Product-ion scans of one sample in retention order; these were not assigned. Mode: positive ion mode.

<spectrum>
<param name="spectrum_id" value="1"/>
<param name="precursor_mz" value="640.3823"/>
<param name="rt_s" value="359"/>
<mass_to_charge>87.0407 89.0561 133.0807 155.0637 161.1229 177.1053 259.1953 277.2071 321.2314 322.2336 323.2452 324.2500 339.2395 525.2687</mass_to_charge>
<rel_int>19.54 59.23 100.00 14.67 13.53 43.90 18.40 23.77 38.40 15.94 49.88 14.75 13.38 14.50</rel_int>
</spectrum>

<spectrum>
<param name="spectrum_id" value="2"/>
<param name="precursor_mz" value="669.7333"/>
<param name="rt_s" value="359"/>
<mass_to_charge>87.0399 89.0563 133.0807 134.0838 155.0643 161.1227 177.1056 221.1304 239.1411 259.1967 277.2046 321.2315 322.2346 323.2466</mass_to_charge>
<rel_int>17.40 66.99 100.00 12.99 11.58 12.77 47.73 12.43 11.61 22.73 23.30 55.81 11.98 32.25</rel_int>
</spectrum>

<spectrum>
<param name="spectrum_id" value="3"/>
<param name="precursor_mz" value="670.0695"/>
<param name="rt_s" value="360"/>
<mass_to_charge>87.0403 89.0561 109.0968 133.0814 161.1233 175.0924 177.1058 195.1178 259.1957 277.2076 321.2297 323.2456 324.2471 481.2415</mass_to_charge>
<rel_int>13.67 48.71 10.35 100.00 11.08 11.77 38.94 12.16 11.08 24.74 54.83 32.69 10.46 12.39</rel_int>
</spectrum>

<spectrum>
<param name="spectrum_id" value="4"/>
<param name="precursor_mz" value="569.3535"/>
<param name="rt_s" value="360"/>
<mass_to_charge>89.0558 95.0807 133.0816 152.1137 155.0639 161.1248 177.1061 259.1945 277.2082 279.2224 321.2270 322.2337 323.2463 324.2497</mass_to_charge>
<rel_int>62.99 22.97 88.62 21.04 22.72 21.36 35.67 17.13 26.46 37.87 44.43 17.97 100.00 21.94</rel_int>
</spectrum>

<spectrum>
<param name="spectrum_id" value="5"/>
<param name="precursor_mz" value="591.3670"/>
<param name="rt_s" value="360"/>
<mass_to_charge>87.0412 89.0562 95.0825 133.0811 152.1161 161.1267 177.1064 259.1964 277.2057 279.2216 321.2295 322.2329 323.2462 324.2479</mass_to_charge>
<rel_int>15.81 48.32 17.30 70.02 15.26 17.49 23.67 20.23 17.60 20.07 42.72 15.03 100.00 19.29</rel_int>
</spectrum>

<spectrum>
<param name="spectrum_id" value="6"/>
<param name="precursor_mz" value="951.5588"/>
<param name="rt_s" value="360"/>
<mass_to_charge>89.0557 133.0807 177.1057 221.1295 277.2046 321.2309 322.2327 323.2469 324.2480 339.2395 947.5148 948.5160 949.5242 951.5493</mass_to_charge>
<rel_int>42.80 88.43 47.83 13.50 11.54 59.67 15.58 100.00 22.12 16.72 17.68 20.92 12.30 12.87</rel_int>
</spectrum>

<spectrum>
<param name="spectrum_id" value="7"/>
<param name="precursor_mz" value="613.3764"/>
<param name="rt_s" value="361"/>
<mass_to_charge>87.0405 89.0561 133.0814 155.0647 161.1213 177.1068 259.1967 277.2077 279.2231 321.2301 322.2337 323.2451 324.2501 339.2406</mass_to_charge>
<rel_int>15.25 59.23 91.50 16.85 17.72 39.43 18.29 22.63 17.99 54.39 16.11 100.00 25.98 14.67</rel_int>
</spectrum>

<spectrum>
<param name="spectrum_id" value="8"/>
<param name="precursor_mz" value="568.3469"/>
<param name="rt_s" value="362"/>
<mass_to_charge>89.0565 99.0401 133.0817 147.1127 152.1143 155.0651 161.1208 177.1075 241.1877 259.1964 277.2051 303.2221 321.2304 323.2454</mass_to_charge>
<rel_int>52.88 27.15 100.00 28.56 27.47 21.36 28.03 24.17 23.32 33.25 35.11 28.98 89.06 60.01</rel_int>
</spectrum>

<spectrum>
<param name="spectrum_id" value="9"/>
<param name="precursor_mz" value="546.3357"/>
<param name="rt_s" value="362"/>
<mass_to_charge>89.0560 111.0405 121.0973 133.0818 147.1113 152.1145 161.1241 177.1075 259.1955 277.2050 303.2193 321.2298 322.2336 323.2459</mass_to_charge>
<rel_int>65.48 26.03 26.64 100.00 26.15 32.40 35.16 36.01 53.47 33.40 31.59 98.39 28.64 52.83</rel_int>
</spectrum>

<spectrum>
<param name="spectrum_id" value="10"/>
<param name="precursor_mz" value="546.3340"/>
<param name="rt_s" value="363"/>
<mass_to_charge>89.0565 105.0672 133.0815 135.1125 147.1118 152.1146 161.1266 177.1075 259.1970 277.2075 303.2209 321.2304 322.2343 323.2478</mass_to_charge>
<rel_int>57.37 26.66 77.00 33.20 37.65 44.21 31.96 34.64 54.00 42.11 31.18 100.00 29.20 25.29</rel_int>
</spectrum>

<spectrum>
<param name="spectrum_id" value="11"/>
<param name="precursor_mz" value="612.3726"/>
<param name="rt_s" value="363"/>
<mass_to_charge>89.0561 133.0811 135.1133 152.1142 155.0642 161.1240 177.1068 241.1871 259.1962 277.2062 295.2177 321.2312 322.2342 323.2471</mass_to_charge>
<rel_int>56.69 100.00 14.36 21.01 19.03 19.62 39.89 19.03 25.68 31.64 21.15 78.42 19.62 40.26</rel_int>
</spectrum>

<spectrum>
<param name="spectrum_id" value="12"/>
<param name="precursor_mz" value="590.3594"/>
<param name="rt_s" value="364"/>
<mass_to_charge>87.0403 89.0566 133.0817 135.1119 147.1115 152.1150 161.1240 175.1433 177.1071 259.1980 277.2088 321.2322 322.2338 323.2477</mass_to_charge>
<rel_int>16.67 47.22 78.96 14.79 15.88 18.86 30.57 19.48 25.37 30.81 30.05 100.00 32.40 17.80</rel_int>
</spectrum>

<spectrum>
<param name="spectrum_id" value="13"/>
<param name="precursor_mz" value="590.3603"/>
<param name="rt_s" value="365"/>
<mass_to_charge>89.0561 95.0812 133.0817 152.1146 161.1240 177.1066 241.1850 259.1966 277.2043 303.2209 321.2318 322.2376 323.2431 339.2398</mass_to_charge>
<rel_int>60.16 21.12 79.35 28.49 26.17 38.13 26.42 40.55 39.28 25.49 100.00 21.88 18.82 22.92</rel_int>
</spectrum>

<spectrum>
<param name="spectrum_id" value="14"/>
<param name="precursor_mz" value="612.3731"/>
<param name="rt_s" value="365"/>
<mass_to_charge>87.0402 89.0564 133.0808 147.1114 161.1220 177.1064 259.1943 277.2086 295.2172 303.2214 321.2315 322.2354 323.2470 339.2409</mass_to_charge>
<rel_int>19.45 64.55 100.00 23.17 27.03 74.22 28.76 46.29 19.58 18.95 99.51 30.57 30.20 20.97</rel_int>
</spectrum>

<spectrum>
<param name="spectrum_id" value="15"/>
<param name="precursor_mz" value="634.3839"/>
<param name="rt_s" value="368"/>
<mass_to_charge>89.0562 133.0807 147.1119 152.1143 155.0677 161.1235 177.1048 241.1864 259.1950 277.2051 321.2306 322.2310 323.2456 339.2394</mass_to_charge>
<rel_int>52.29 100.00 15.10 16.52 15.71 16.52 28.39 16.52 19.38 22.30 81.49 20.74 25.88 19.08</rel_int>
</spectrum>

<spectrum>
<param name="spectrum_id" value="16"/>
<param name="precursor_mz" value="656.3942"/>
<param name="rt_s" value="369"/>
<mass_to_charge>87.0407 89.0557 133.0812 134.0839 152.1145 155.0658 161.1219 177.1062 259.1963 277.2074 279.2231 321.2302 323.2474 339.2405</mass_to_charge>
<rel_int>19.57 56.05 100.00 16.82 12.54 12.59 15.92 33.06 12.85 16.24 13.85 78.08 34.72 16.66</rel_int>
</spectrum>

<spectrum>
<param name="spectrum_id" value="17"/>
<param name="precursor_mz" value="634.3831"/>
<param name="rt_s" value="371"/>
<mass_to_charge>89.0568 99.0391 111.0399 121.0976 133.0817 177.1060 199.1245 213.1384 259.1953 277.2059 321.2315 322.2343 323.2438 339.2396</mass_to_charge>
<rel_int>66.70 12.47 16.82 16.89 100.00 43.29 17.83 12.34 26.34 23.73 94.92 29.22 40.55 16.28</rel_int>
</spectrum>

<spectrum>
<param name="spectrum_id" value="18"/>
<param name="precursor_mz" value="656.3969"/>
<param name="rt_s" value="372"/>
<mass_to_charge>87.0404 89.0566 111.0406 133.0817 161.1222 177.1067 199.1279 221.1300 259.1995 277.2074 321.2319 322.2322 323.2471 525.2720</mass_to_charge>
<rel_int>18.18 61.47 13.04 100.00 16.87 48.14 15.01 12.50 17.88 19.26 51.86 15.31 48.93 12.32</rel_int>
</spectrum>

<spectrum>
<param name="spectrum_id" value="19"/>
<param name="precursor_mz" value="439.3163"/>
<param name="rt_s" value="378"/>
<mass_to_charge>81.0663 95.0823 109.0968 137.1290 161.1028 162.1053 173.1278 279.2233</mass_to_charge>
<rel_int>6.29 12.46 5.91 5.13 100.00 13.42 4.75 11.96</rel_int>
</spectrum>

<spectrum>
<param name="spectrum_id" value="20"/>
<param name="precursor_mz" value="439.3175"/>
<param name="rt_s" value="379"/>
<mass_to_charge>81.0672 95.0824 109.0976 137.1288 161.1025 162.1057 279.2226</mass_to_charge>
<rel_int>7.83 13.43 5.61 5.29 100.00 12.02 9.89</rel_int>
</spectrum>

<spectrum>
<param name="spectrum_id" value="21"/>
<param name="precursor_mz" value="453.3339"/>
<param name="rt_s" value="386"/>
<mass_to_charge>81.0684 95.0825 175.1188 176.1221 279.2244</mass_to_charge>
<rel_int>4.67 10.33 100.00 12.55 9.14</rel_int>
</spectrum>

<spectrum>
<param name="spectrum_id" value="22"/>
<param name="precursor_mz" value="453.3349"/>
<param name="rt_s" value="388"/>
<mass_to_charge>81.0678 95.0829 109.0985 123.1137 137.1293 173.1276 175.1189 176.1204 279.2240</mass_to_charge>
<rel_int>10.11 15.44 6.18 4.64 4.38 4.63 100.00 12.38 5.48</rel_int>
</spectrum>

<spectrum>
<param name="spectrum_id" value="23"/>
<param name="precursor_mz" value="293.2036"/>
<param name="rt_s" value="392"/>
<mass_to_charge>81.0299 81.0682 95.0467 95.0832 121.0635 123.0771 145.0981 151.1087 152.1114 165.1248 177.1221 223.1266 277.2129 293.2051</mass_to_charge>
<rel_int>6.48 10.17 33.15 6.58 9.41 8.33 7.50 100.00 9.81 12.43 6.73 9.41 8.79 58.06</rel_int>
</spectrum>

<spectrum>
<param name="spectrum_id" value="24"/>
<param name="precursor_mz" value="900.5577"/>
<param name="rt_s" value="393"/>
<mass_to_charge>87.0421 89.0573 131.0668 133.0828 175.0926 177.1078 221.1312 283.1664 305.2396 307.2553 308.2592 321.2355 323.2516 481.2498</mass_to_charge>
<rel_int>10.53 41.43 11.57 100.00 10.81 46.12 11.04 10.79 28.61 67.53 16.99 10.75 10.63 9.38</rel_int>
</spectrum>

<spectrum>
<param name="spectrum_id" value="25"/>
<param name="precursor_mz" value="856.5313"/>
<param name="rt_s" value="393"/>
<mass_to_charge>87.0414 89.0569 133.0827 155.0663 175.0925 177.1085 221.1330 239.1430 305.2401 307.2552 308.2600 331.1676 371.2195 375.1923</mass_to_charge>
<rel_int>10.70 45.26 100.00 10.24 9.75 50.44 12.88 9.77 23.69 71.63 17.44 9.71 10.60 9.78</rel_int>
</spectrum>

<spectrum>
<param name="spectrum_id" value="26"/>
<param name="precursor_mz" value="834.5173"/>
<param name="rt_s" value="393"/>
<mass_to_charge>87.0409 89.0572 133.0830 177.1080 239.1426 283.1691 287.1407 305.2396 307.2551 308.2590 321.2327 331.1661 375.1885 481.2474</mass_to_charge>
<rel_int>12.54 43.09 100.00 42.80 8.94 11.72 11.51 21.14 70.21 14.23 10.98 8.97 9.09 8.78</rel_int>
</spectrum>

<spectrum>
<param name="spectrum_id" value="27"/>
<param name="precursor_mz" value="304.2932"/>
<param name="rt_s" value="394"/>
<mass_to_charge>91.0522 92.0551 212.2325 213.2357 304.2930</mass_to_charge>
<rel_int>88.62 13.59 100.00 13.48 77.39</rel_int>
</spectrum>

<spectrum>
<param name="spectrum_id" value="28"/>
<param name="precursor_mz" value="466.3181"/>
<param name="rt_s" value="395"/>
<mass_to_charge>86.0936 104.1040 105.1080 124.9966 166.0594 181.0224 184.0692 185.0733 240.0943 466.3172</mass_to_charge>
<rel_int>20.02 51.37 5.44 41.16 5.68 30.18 87.89 5.71 26.68 100.00</rel_int>
</spectrum>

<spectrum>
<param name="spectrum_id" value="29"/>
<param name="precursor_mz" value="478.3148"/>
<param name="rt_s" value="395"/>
<mass_to_charge>86.0940 104.1044 105.1083 124.9974 166.0585 181.0222 184.0690 240.0934 478.3178</mass_to_charge>
<rel_int>23.03 59.28 4.62 45.83 7.97 32.52 100.00 31.08 81.79</rel_int>
</spectrum>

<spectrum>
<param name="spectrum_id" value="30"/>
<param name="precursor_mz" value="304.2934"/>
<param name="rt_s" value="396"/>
<mass_to_charge>91.0521 92.0563 184.0665 212.2319 213.2343 302.1715 304.2930</mass_to_charge>
<rel_int>97.46 12.34 6.17 100.00 15.80 4.61 92.43</rel_int>
</spectrum>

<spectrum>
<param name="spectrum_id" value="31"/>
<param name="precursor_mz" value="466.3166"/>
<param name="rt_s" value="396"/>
<mass_to_charge>86.0944 104.1045 105.1055 124.9959 181.0218 184.0693 185.0702 240.0939 241.0957 466.3170</mass_to_charge>
<rel_int>25.61 57.32 5.48 46.88 32.67 88.33 4.62 28.42 5.15 100.00</rel_int>
</spectrum>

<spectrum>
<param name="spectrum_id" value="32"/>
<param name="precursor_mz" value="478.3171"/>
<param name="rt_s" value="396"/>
<mass_to_charge>86.0939 98.9815 104.1048 124.9968 166.0620 181.0226 182.0261 184.0689 185.0653 240.0952 478.3169</mass_to_charge>
<rel_int>23.38 7.17 58.06 56.30 8.65 38.55 5.93 100.00 5.83 26.88 70.80</rel_int>
</spectrum>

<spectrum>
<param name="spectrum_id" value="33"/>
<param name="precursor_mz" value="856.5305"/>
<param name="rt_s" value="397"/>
<mass_to_charge>87.0412 89.0577 133.0831 155.0675 177.1088 221.1345 245.2206 263.2322 287.1434 307.2552 308.2598 321.2349 323.2506 327.1932</mass_to_charge>
<rel_int>13.87 49.54 100.00 12.10 46.83 9.08 9.04 10.29 11.58 79.83 17.85 9.06 14.88 8.67</rel_int>
</spectrum>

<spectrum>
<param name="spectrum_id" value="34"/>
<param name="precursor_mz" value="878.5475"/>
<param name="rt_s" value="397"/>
<mass_to_charge>87.0421 89.0576 131.0678 133.0829 177.1086 221.1334 245.2222 283.1670 287.1446 305.2410 307.2559 308.2588 323.2509 481.2490</mass_to_charge>
<rel_int>11.37 50.10 10.35 100.00 52.39 11.97 12.65 13.00 11.00 11.19 97.17 20.85 11.69 10.53</rel_int>
</spectrum>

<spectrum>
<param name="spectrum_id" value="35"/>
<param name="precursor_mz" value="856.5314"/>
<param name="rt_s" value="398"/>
<mass_to_charge>87.0417 89.0577 133.0828 134.0869 155.0671 175.0924 177.1085 245.2202 283.1693 287.1414 307.2569 308.2614 323.2501 327.1942</mass_to_charge>
<rel_int>10.22 42.55 100.00 7.73 8.47 9.70 33.40 9.26 9.20 8.33 81.49 19.02 11.88 10.59</rel_int>
</spectrum>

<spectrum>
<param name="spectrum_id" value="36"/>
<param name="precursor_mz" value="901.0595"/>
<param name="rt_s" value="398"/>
<mass_to_charge>89.0575 133.0828 155.0681 175.0924 177.1081 221.1331 245.2226 287.1429 307.2559 308.2588 321.2349 323.2530 331.1687 371.2194</mass_to_charge>
<rel_int>44.73 100.00 14.87 13.10 51.12 12.71 10.28 10.14 96.34 22.56 14.48 16.96 9.89 12.68</rel_int>
</spectrum>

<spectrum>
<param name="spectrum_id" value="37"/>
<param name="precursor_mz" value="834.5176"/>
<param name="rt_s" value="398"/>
<mass_to_charge>87.0412 89.0574 111.0410 131.0680 133.0827 177.1082 263.2310 287.1429 305.2393 307.2560 308.2600 321.2372 323.2505 375.1905</mass_to_charge>
<rel_int>11.65 54.15 9.22 9.94 100.00 52.44 12.13 11.53 9.30 85.99 22.01 10.06 13.31 12.95</rel_int>
</spectrum>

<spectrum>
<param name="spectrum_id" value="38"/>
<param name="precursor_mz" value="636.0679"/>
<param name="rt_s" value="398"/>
<mass_to_charge>89.0580 95.0843 111.0414 133.0831 155.0670 177.1086 245.2215 307.2572 308.2591 323.2495 325.2651 337.2318 481.2515 525.2678</mass_to_charge>
<rel_int>76.76 16.91 17.97 94.48 20.24 39.70 24.43 100.00 15.48 15.48 19.74 20.31 25.15 19.96</rel_int>
</spectrum>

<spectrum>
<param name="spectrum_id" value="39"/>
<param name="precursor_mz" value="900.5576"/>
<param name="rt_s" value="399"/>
<mass_to_charge>87.0422 89.0569 133.0829 175.0914 177.1084 221.1337 283.1699 307.2565 308.2581 309.2673 321.2339 323.2513 327.1922 371.2172</mass_to_charge>
<rel_int>12.12 36.96 100.00 10.82 57.76 13.02 11.40 96.24 20.63 9.38 10.93 15.42 10.48 9.74</rel_int>
</spectrum>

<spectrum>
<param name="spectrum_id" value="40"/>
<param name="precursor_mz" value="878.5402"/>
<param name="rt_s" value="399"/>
<mass_to_charge>87.0428 89.0572 133.0831 134.0871 155.0664 175.0917 177.1082 221.1332 283.1687 307.2563 308.2601 309.2697 323.2509 331.1649</mass_to_charge>
<rel_int>12.78 44.60 90.82 9.01 9.83 9.95 45.97 12.15 9.68 100.00 23.66 9.32 14.45 10.42</rel_int>
</spectrum>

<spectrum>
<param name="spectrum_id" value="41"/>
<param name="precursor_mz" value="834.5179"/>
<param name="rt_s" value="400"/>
<mass_to_charge>87.0414 89.0576 111.0409 133.0829 134.0853 177.1079 221.1334 239.1427 243.1165 307.2567 308.2592 321.2330 323.2502 331.1693</mass_to_charge>
<rel_int>14.03 43.09 8.72 100.00 10.00 51.32 11.50 8.87 8.70 84.86 17.63 10.84 17.65 10.31</rel_int>
</spectrum>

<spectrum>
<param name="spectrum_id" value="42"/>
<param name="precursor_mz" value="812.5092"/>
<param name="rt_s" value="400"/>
<mass_to_charge>87.0424 89.0576 133.0829 175.0924 177.1084 221.1337 239.1456 245.2210 283.1712 287.1433 307.2559 308.2608 323.2511 525.2706</mass_to_charge>
<rel_int>13.73 59.72 100.00 10.28 44.60 11.44 12.47 11.46 11.84 13.35 91.65 23.30 20.79 10.66</rel_int>
</spectrum>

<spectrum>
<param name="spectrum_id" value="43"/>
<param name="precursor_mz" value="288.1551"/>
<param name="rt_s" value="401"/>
<mass_to_charge>126.9662 180.0774 181.0820 182.0918 183.0681 183.0991 184.1014 197.1017 198.1093 213.1236 288.1548</mass_to_charge>
<rel_int>5.28 58.01 13.46 17.72 5.15 38.53 9.22 21.58 6.90 11.72 100.00</rel_int>
</spectrum>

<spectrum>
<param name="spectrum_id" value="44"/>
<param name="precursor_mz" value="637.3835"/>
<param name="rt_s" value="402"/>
<mass_to_charge>89.0567 113.0551 121.0991 133.0830 177.1088 245.2199 307.2575 308.2590 323.2521 325.2679 337.2292 393.1947 525.2747 569.2977</mass_to_charge>
<rel_int>65.97 11.83 16.83 94.87 46.63 16.33 100.00 20.85 13.45 21.41 16.69 11.13 15.77 12.04</rel_int>
</spectrum>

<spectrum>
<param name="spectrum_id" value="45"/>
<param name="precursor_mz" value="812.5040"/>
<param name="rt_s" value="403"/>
<mass_to_charge>87.0411 89.0574 111.0415 133.0829 155.0677 175.0932 177.1082 184.0672 239.1431 263.2309 283.1686 307.2557 308.2605 323.2482</mass_to_charge>
<rel_int>12.45 63.33 9.94 100.00 9.63 12.01 43.60 11.53 10.04 10.40 13.79 92.19 27.05 12.71</rel_int>
</spectrum>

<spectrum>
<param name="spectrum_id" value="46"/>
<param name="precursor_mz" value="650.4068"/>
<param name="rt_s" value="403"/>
<mass_to_charge>89.0581 95.0841 113.0579 131.0674 133.0833 177.1082 263.2302 307.2579 308.2562 323.2481 393.1993 481.2486 525.2663 569.3015</mass_to_charge>
<rel_int>55.62 14.39 11.32 11.21 100.00 39.70 11.60 74.41 12.79 23.55 11.15 11.38 18.26 12.40</rel_int>
</spectrum>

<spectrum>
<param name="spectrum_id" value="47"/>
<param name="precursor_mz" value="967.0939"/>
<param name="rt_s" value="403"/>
<mass_to_charge>87.0407 89.0572 131.0670 133.0825 155.0672 177.1076 221.1333 305.2372 307.2562 308.2584 321.2348 323.2507 331.1671 375.1914</mass_to_charge>
<rel_int>12.08 47.51 10.45 100.00 10.14 50.88 14.05 11.14 75.20 17.22 12.85 24.78 10.94 9.78</rel_int>
</spectrum>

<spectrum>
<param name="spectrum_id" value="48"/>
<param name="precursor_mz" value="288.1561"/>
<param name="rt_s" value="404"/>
<mass_to_charge>106.0627 165.0711 167.0680 180.0771 181.0802 182.0917 183.0992 197.1045 198.1103 288.1555</mass_to_charge>
<rel_int>7.59 7.29 7.71 62.60 19.63 23.27 34.74 9.90 6.87 100.00</rel_int>
</spectrum>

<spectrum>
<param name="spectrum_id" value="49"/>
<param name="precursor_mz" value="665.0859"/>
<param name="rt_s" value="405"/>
<mass_to_charge>87.0415 89.0566 133.0834 155.0666 177.1086 184.0700 221.1346 307.2562 308.2589 323.2509 481.2496 525.2708 569.2967 613.3232</mass_to_charge>
<rel_int>21.77 67.43 100.00 15.65 58.98 14.44 19.13 71.04 20.41 33.64 14.09 16.15 14.51 16.78</rel_int>
</spectrum>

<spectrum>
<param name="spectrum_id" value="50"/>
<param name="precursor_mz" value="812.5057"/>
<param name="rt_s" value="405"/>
<mass_to_charge>87.0424 89.0581 133.0829 155.0683 177.1087 184.0693 221.1338 239.1456 307.2559 308.2604 309.2710 323.2517 331.1657 337.2294</mass_to_charge>
<rel_int>11.79 51.71 100.00 11.94 43.21 12.36 14.09 10.19 62.30 15.33 9.36 22.23 12.24 9.43</rel_int>
</spectrum>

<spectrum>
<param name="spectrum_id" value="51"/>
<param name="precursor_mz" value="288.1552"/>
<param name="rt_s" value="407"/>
<mass_to_charge>155.0732 167.0655 168.0734 180.0780 181.0814 182.0918 183.1010 184.1045 196.1101 197.1060 207.8756 209.8868 272.1252 288.1575</mass_to_charge>
<rel_int>3.91 4.27 7.04 66.06 18.04 18.18 28.64 4.77 3.45 8.77 3.50 3.45 3.55 100.00</rel_int>
</spectrum>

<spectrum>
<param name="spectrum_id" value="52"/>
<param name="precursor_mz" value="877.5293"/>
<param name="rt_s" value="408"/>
<mass_to_charge>87.0407 89.0580 131.0687 133.0829 177.1087 221.1353 261.2139 287.1399 307.2564 309.2729 323.2533 324.2539 331.1694 569.3051</mass_to_charge>
<rel_int>8.56 43.24 9.88 100.00 42.21 8.36 8.21 9.06 28.76 12.90 36.45 8.81 9.71 10.12</rel_int>
</spectrum>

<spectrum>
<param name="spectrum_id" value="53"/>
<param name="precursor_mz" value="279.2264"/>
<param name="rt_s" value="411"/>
<mass_to_charge>67.0525 79.0521 81.0680 93.0669 95.0830 107.0830 109.0987 121.0985 123.1149 131.0828 135.1137 137.1293 149.1295 173.1288</mass_to_charge>
<rel_int>23.33 19.09 100.00 12.29 89.60 12.08 34.11 12.66 12.44 10.24 12.79 8.56 13.27 10.53</rel_int>
</spectrum>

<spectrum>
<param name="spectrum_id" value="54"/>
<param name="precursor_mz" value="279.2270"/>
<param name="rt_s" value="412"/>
<mass_to_charge>67.0535 79.0519 81.0683 93.0678 95.0834 107.0830 109.0994 121.0987 123.1140 131.0829 135.1147 147.1139 149.1275 173.1301</mass_to_charge>
<rel_int>23.63 19.78 92.53 24.38 100.00 22.90 28.88 17.71 11.85 18.98 17.35 13.11 17.50 16.08</rel_int>
</spectrum>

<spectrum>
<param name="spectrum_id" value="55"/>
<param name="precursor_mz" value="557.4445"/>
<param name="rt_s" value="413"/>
<mass_to_charge>89.0572 95.0831 105.0679 133.0849 145.0987 149.1278 242.2820 303.2251 307.2585 373.3069 521.4258 539.4338 540.4433 557.4442</mass_to_charge>
<rel_int>14.44 9.55 7.79 12.74 12.29 9.30 10.30 8.45 12.45 7.24 13.20 7.75 8.84 100.00</rel_int>
</spectrum>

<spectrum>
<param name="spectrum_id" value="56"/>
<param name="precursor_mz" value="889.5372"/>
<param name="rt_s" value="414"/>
<mass_to_charge>87.0429 89.0577 131.0683 133.0833 177.1090 221.1342 283.1718 303.2262 304.2302 305.2419 309.2721 323.2507 327.1927 889.5266</mass_to_charge>
<rel_int>19.34 42.21 10.78 100.00 41.67 11.24 9.81 57.52 10.52 9.47 13.13 14.61 10.21 13.33</rel_int>
</spectrum>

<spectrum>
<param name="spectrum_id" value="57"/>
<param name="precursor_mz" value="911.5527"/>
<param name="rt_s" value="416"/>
<mass_to_charge>87.0418 89.0581 131.0671 133.0835 155.0677 175.0948 177.1087 221.1349 283.1691 303.2269 304.2295 307.2576 309.2728 323.2517</mass_to_charge>
<rel_int>10.80 45.90 8.35 100.00 10.87 8.76 42.99 10.77 10.34 78.96 15.44 8.94 11.61 11.74</rel_int>
</spectrum>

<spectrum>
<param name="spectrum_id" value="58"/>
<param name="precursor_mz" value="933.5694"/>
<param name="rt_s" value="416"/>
<mass_to_charge>87.0424 89.0578 131.0684 133.0832 177.1091 221.1332 303.2261 304.2294 307.2567 309.2735 323.2504 371.2186 437.2287 525.2778</mass_to_charge>
<rel_int>11.94 45.75 9.11 100.00 46.12 11.08 80.47 18.73 17.74 9.36 11.38 9.39 9.85 8.51</rel_int>
</spectrum>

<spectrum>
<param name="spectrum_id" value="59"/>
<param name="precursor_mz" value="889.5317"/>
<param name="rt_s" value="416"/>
<mass_to_charge>87.0418 89.0578 133.0835 177.1091 221.1348 283.1692 303.2266 304.2287 307.2549 309.2715 323.2542 331.1696 481.2517 889.5284</mass_to_charge>
<rel_int>10.82 50.15 100.00 40.16 10.42 8.84 88.96 18.54 12.85 9.42 15.89 11.15 9.13 13.67</rel_int>
</spectrum>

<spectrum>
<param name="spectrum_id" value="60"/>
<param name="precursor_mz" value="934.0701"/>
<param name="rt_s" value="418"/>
<mass_to_charge>87.0419 89.0577 111.0421 131.0677 133.0834 177.1090 221.1332 303.2262 304.2304 307.2563 309.2732 323.2532 481.2530 525.2789</mass_to_charge>
<rel_int>11.66 49.05 7.78 11.51 95.36 35.84 8.33 100.00 22.68 19.68 11.38 9.06 8.44 9.30</rel_int>
</spectrum>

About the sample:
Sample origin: Leptospira
Acquired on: maXis
Preparation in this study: Leptospira cultures in EMJH or MM extracted from different culture volumes; C18 reversed-phase UHPLC, Bruker maXis Impact, positive-mode LC-MS/MS.
Method: C18 RP-UHPLC, maXis Impact, positive mode
Extract: 2.5 mL culture volume extracted
Medium: EMJH
Tags: seed grants, leptospira
